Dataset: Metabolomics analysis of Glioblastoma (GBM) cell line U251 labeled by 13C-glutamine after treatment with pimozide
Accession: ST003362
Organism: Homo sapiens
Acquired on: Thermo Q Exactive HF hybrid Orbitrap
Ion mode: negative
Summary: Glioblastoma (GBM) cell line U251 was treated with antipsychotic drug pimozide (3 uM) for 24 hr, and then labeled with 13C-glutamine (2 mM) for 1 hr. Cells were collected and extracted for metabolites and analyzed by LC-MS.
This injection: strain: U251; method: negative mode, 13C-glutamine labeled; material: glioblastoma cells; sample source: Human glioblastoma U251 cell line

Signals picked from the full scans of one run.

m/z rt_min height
253.009 1.08 2.7e5
94.981 1.08 2.4e5
182.023 1.08 1.8e5
171.007 1.09 1.1e6
407.945 1.09 8.3e5
514.980 1.09 6.8e5
361.919 1.09 6.4e5
277.937 1.09 6.0e5
277.033 1.09 5.3e5
325.962 1.09 5.2e5
339.937 1.09 5.1e5
277.050 1.09 4.9e5
185.994 1.09 2.8e5
476.962 1.09 2.2e5
353.037 1.09 1.0e6
331.055 1.09 9.8e5
443.922 1.09 6.1e5
303.960 1.09 6.1e5
373.039 1.09 5.7e5
414.078 1.09 2.6e5
395.084 1.09 2.2e5
172.831 1.09 2.0e5
221.975 1.09 1.3e6
267.008 1.09 1.2e6
326.109 1.09 9.9e5
417.004 1.09 9.1e5
355.901 1.09 4.7e5
176.043 1.09 3.3e5
219.034 1.09 3.1e5
288.990 1.09 3.1e5
323.079 1.09 2.4e5
419.001 1.09 2.3e5
410.996 1.10 2.3e5
214.034 1.10 7.8e5
576.980 1.10 2.7e5
395.021 1.10 9.4e5
181.072 1.10 8.4e5
437.022 1.10 7.4e5
474.962 1.10 5.6e5
351.859 1.10 4.9e5
268.009 1.10 4.4e5
397.018 1.10 4.2e5
472.995 1.10 2.2e5
222.842 1.10 1.0e6
401.045 1.10 8.0e5
129.019 1.10 6.1e5
499.022 1.10 6.1e5
554.999 1.10 6.0e5
237.939 1.10 5.9e5
138.971 1.10 2.9e5
506.096 1.10 1.9e5
187.038 1.10 1.2e6
247.994 1.10 8.7e5
271.918 1.10 7.7e5
179.056 1.10 6.2e5
295.897 1.10 5.1e5
375.018 1.10 5.0e5
231.023 1.10 2.9e5
459.003 1.10 2.7e5
359.875 1.10 2.0e5
253.049 1.10 2.0e5
421.877 1.10 1.8e5
189.035 1.11 4.2e5
354.021 1.11 2.3e5
461.862 1.11 1.8e5
253.009 1.12 2.1e5
131.723 1.12 4.1e5
174.088 1.12 9.0e5
224.839 1.12 6.2e5
211.032 1.12 5.4e5
465.904 1.12 4.6e5
273.916 1.12 4.2e5
156.932 1.12 2.1e5
231.023 1.12 1.7e5
293.900 1.12 6.5e5
357.992 1.12 4.6e5
463.859 1.13 1.7e5
187.861 1.13 4.8e5
192.989 1.13 4.2e5
353.856 1.13 4.1e5
172.831 1.13 1.9e5
379.973 1.13 1.8e5
479.003 1.13 1.3e5
336.887 1.13 5.0e5
167.979 1.13 3.4e5
477.039 1.13 1.9e5
131.082 1.14 6.4e5
229.046 1.14 2.2e5
178.006 1.14 1.7e5
138.860 1.14 1.5e5
336.010 1.14 6.6e5
449.946 1.14 4.1e5
247.057 1.14 1.1e6
427.963 1.14 5.3e5
94.929 1.14 2.6e5
164.039 1.14 2.2e5
399.861 1.14 1.7e5
290.861 1.14 1.6e5
226.930 1.14 1.9e5
308.915 1.15 4.5e5
445.905 1.15 3.5e5
180.033 1.15 1.9e5
326.926 1.15 1.6e5
232.010 1.15 1.3e6
308.005 1.15 1.2e6
325.945 1.15 1.0e6
198.918 1.15 9.4e5
192.018 1.15 9.2e5
327.943 1.15 7.5e5
269.984 1.15 7.0e5
276.884 1.15 6.9e5
188.957 1.15 6.1e5
264.926 1.15 4.2e5
443.046 1.15 3.6e5
390.804 1.15 3.6e5
311.096 1.15 3.4e5
447.901 1.15 1.7e5
103.015 1.15 1.5e5
351.969 1.15 5.2e5
172.900 1.15 3.7e5
349.925 1.15 1.6e5
332.798 1.16 5.7e5
326.759 1.16 5.3e5
220.798 1.16 4.8e5
409.928 1.16 3.2e5
284.842 1.16 1.6e5
112.896 1.16 1.5e5
138.915 1.16 6.0e5
314.905 1.16 5.1e5
421.064 1.16 4.1e5
291.966 1.16 3.8e5
138.860 1.16 1.8e5
186.866 1.16 4.8e5
389.943 1.16 3.4e5
189.858 1.16 2.0e5
304.874 1.16 1.7e5
289.969 1.16 1.0e6
289.115 1.16 9.6e5
206.967 1.16 8.3e5
387.946 1.16 7.4e5
286.933 1.16 5.9e5
366.057 1.16 4.2e5
383.904 1.16 4.1e5
256.875 1.16 3.9e5
346.775 1.16 3.5e5
347.926 1.16 1.9e5
282.797 1.16 1.6e5
157.037 1.17 9.6e5
332.845 1.17 8.3e5
167.834 1.17 1.6e5
104.035 1.17 1.3e5
224.933 1.17 8.8e5
379.084 1.17 4.4e5
386.762 1.17 1.8e5
330.801 1.17 1.2e6
212.839 1.17 6.4e5
388.759 1.17 5.3e5
246.915 1.17 5.2e5
392.801 1.17 4.3e5
385.901 1.17 4.1e5
236.865 1.17 3.9e5
87.009 1.17 3.6e5
390.757 1.17 3.5e5
193.013 1.17 2.0e5
348.772 1.17 1.7e5
137.987 1.18 3.9e5
286.819 1.18 3.9e5
243.039 1.18 1.3e5
203.799 1.18 1.1e6
98.974 1.18 4.1e5
230.858 1.18 1.6e5
226.949 1.18 9.0e5
213.077 1.18 1.8e5
435.043 1.18 1.4e5
328.804 1.18 7.7e5
252.905 1.18 4.2e5
588.032 1.18 4.1e5
334.056 1.18 4.0e5
685.008 1.18 3.4e5
601.008 1.18 2.7e5
167.834 1.18 1.3e5
234.869 1.18 6.0e5
304.944 1.18 3.7e5
405.982 1.18 2.8e5
142.975 1.18 2.7e5
706.987 1.18 1.7e5
213.017 1.18 1.6e5
332.059 1.19 1.1e6
274.839 1.19 5.7e5
288.816 1.19 3.7e5
491.065 1.19 3.5e5
280.800 1.19 1.5e5
112.896 1.19 1.4e5
242.944 1.19 4.0e5
175.072 1.19 3.9e5
221.902 1.19 1.6e5
493.061 1.19 1.6e5
170.871 1.19 6.5e5
579.026 1.19 1.3e6
344.075 1.19 4.4e5
450.759 1.19 1.4e5
406.074 1.19 1.3e5
334.842 1.20 5.4e5
644.988 1.20 4.3e5
257.811 1.20 1.5e5
172.868 1.20 4.5e5
260.088 1.20 4.1e5
128.878 1.20 3.7e5
158.046 1.20 3.4e5
268.086 1.20 1.8e5
176.057 1.20 5.7e5
154.062 1.20 4.5e5
288.949 1.20 4.0e5
199.038 1.20 3.4e5
252.857 1.20 3.1e5
200.805 1.21 1.3e6
119.947 1.21 3.8e5
228.946 1.21 3.2e5
185.022 1.21 4.2e5
328.756 1.21 4.0e5
126.881 1.21 6.1e5
262.976 1.21 2.8e5
259.022 1.21 2.4e5
150.980 1.21 1.6e5
292.827 1.21 1.5e5
183.036 1.21 1.5e5
226.816 1.21 1.4e5
180.900 1.22 5.4e5
136.910 1.22 2.7e5
202.802 1.22 3.5e5
394.845 1.23 2.7e5
324.762 1.23 2.5e5
385.901 1.23 1.3e5
248.931 1.23 3.0e5
390.756 1.23 2.5e5
128.055 1.23 1.4e5
185.057 1.23 4.5e5
338.988 1.23 3.6e5
163.028 1.23 2.6e5
91.004 1.23 5.9e5
225.049 1.23 3.4e5
283.054 1.23 2.4e5
282.065 1.24 3.5e5
247.040 1.24 2.5e5
185.989 1.24 2.4e5
580.030 1.24 2.4e5
259.808 1.24 1.3e5
125.873 1.24 4.8e5
179.841 1.24 2.8e5
232.902 1.24 1.4e5
209.834 1.24 4.4e5
189.088 1.24 2.7e5
166.860 1.24 2.3e5
127.870 1.24 3.0e5
262.076 1.25 1.7e5
347.997 1.25 5.3e5
343.956 1.25 5.1e5
399.056 1.25 3.0e5
405.956 1.25 2.6e5
401.915 1.25 2.5e5
341.911 1.25 2.5e5
305.935 1.25 2.2e5
339.914 1.25 2.2e5
303.938 1.25 2.1e5
321.130 1.25 2.0e5
415.022 1.25 8.4e5
245.979 1.25 7.7e5
285.997 1.25 7.6e5
307.979 1.25 4.8e5
317.110 1.25 3.5e5
345.953 1.25 3.1e5
472.981 1.25 2.7e5
403.912 1.25 2.3e5
470.983 1.25 2.2e5
379.045 1.25 1.9e5
309.976 1.25 1.8e5
429.000 1.25 1.7e5
138.860 1.25 1.7e5
247.976 1.26 4.6e5
359.061 1.26 3.1e5
131.059 1.26 2.9e5
103.015 1.26 2.1e5
75.009 1.26 9.8e5
281.956 1.26 5.2e5
202.015 1.26 2.0e5
371.041 1.26 1.6e5
233.078 1.26 9.7e5
475.025 1.26 6.8e5
395.085 1.26 5.2e5
486.136 1.26 5.1e5
283.953 1.26 4.8e5
275.053 1.26 3.2e5
606.095 1.26 2.9e5
338.037 1.26 2.6e5
165.040 1.26 2.1e5
285.950 1.26 1.9e5
246.109 1.26 1.8e5
397.082 1.26 1.7e5
278.088 1.26 1.7e5
228.039 1.26 1.2e6
417.067 1.26 9.1e5
413.025 1.26 8.9e5
250.021 1.26 7.5e5
548.135 1.26 6.4e5
112.052 1.26 6.4e5
239.928 1.26 6.1e5
546.091 1.26 5.9e5
544.094 1.26 5.4e5
223.997 1.26 4.9e5
477.022 1.26 4.6e5
617.206 1.26 4.4e5
457.085 1.26 4.3e5
619.203 1.26 3.6e5
488.133 1.26 3.5e5
274.104 1.26 3.4e5
343.091 1.26 3.2e5
559.247 1.26 3.1e5
287.994 1.26 2.9e5
259.986 1.26 2.9e5
419.064 1.26 2.6e5
417.019 1.26 2.5e5
536.068 1.26 2.4e5
679.208 1.26 2.4e5
377.049 1.26 2.2e5
217.083 1.26 2.2e5
548.090 1.26 2.1e5
610.137 1.26 2.0e5
333.085 1.26 1.9e5
241.926 1.27 4.3e5
283.113 1.27 3.4e5
225.996 1.27 3.3e5
261.131 1.27 3.2e5
203.994 1.27 2.5e5
690.319 1.27 2.4e5
341.072 1.27 1.4e5
131.066 1.27 1.1e6
145.999 1.27 2.8e5
550.133 1.27 2.5e5
149.009 1.27 2.0e5
130.998 1.28 5.6e5
523.076 1.28 2.9e5
251.954 1.28 1.7e5
479.066 1.28 1.5e5
241.999 1.28 1.4e5
249.957 1.28 4.1e5
271.051 1.28 3.8e5
219.098 1.28 2.7e5
185.845 1.28 1.4e5
269.054 1.28 1.1e6
234.015 1.28 8.8e5
343.994 1.28 6.1e5
111.020 1.28 5.5e5
155.874 1.28 4.4e5
236.012 1.28 3.2e5
121.029 1.28 3.0e5
183.848 1.28 2.5e5
225.986 1.28 2.4e5
159.078 1.28 1.7e5
240.002 1.29 4.3e5
220.017 1.29 4.0e5
261.025 1.29 2.4e5
271.999 1.29 1.6e5
759.126 1.30 1.2e6
182.043 1.30 9.3e5
70.063 1.30 1.5e5
218.020 1.30 1.1e6
280.020 1.30 3.8e5
115.040 1.30 1.5e5
70.636 1.30 1.4e5
69.839 1.30 1.4e5
632.205 1.30 1.3e5
258.038 1.30 8.3e5
116.072 1.30 6.0e5
291.083 1.30 2.5e5
151.187 1.30 1.4e5
196.038 1.30 4.7e5
142.051 1.31 1.1e6
726.033 1.31 1.1e6
628.558 1.31 9.9e5
336.973 1.31 6.0e5
644.030 1.31 5.1e5
688.017 1.31 3.9e5
693.590 1.31 3.1e5
196.976 1.31 3.1e5
636.044 1.31 2.7e5
138.971 1.31 2.7e5
687.017 1.31 1.9e5
570.975 1.31 1.5e5
695.970 1.31 1.5e5
116.983 1.31 1.3e5
633.033 1.31 5.4e5
352.968 1.31 3.1e5
354.983 1.31 1.9e5
677.047 1.31 1.4e5
302.533 1.31 1.4e5
657.036 1.31 2.7e5
198.037 1.31 1.6e5
334.957 1.31 3.8e5
135.971 1.31 1.9e5
645.032 1.31 1.4e5
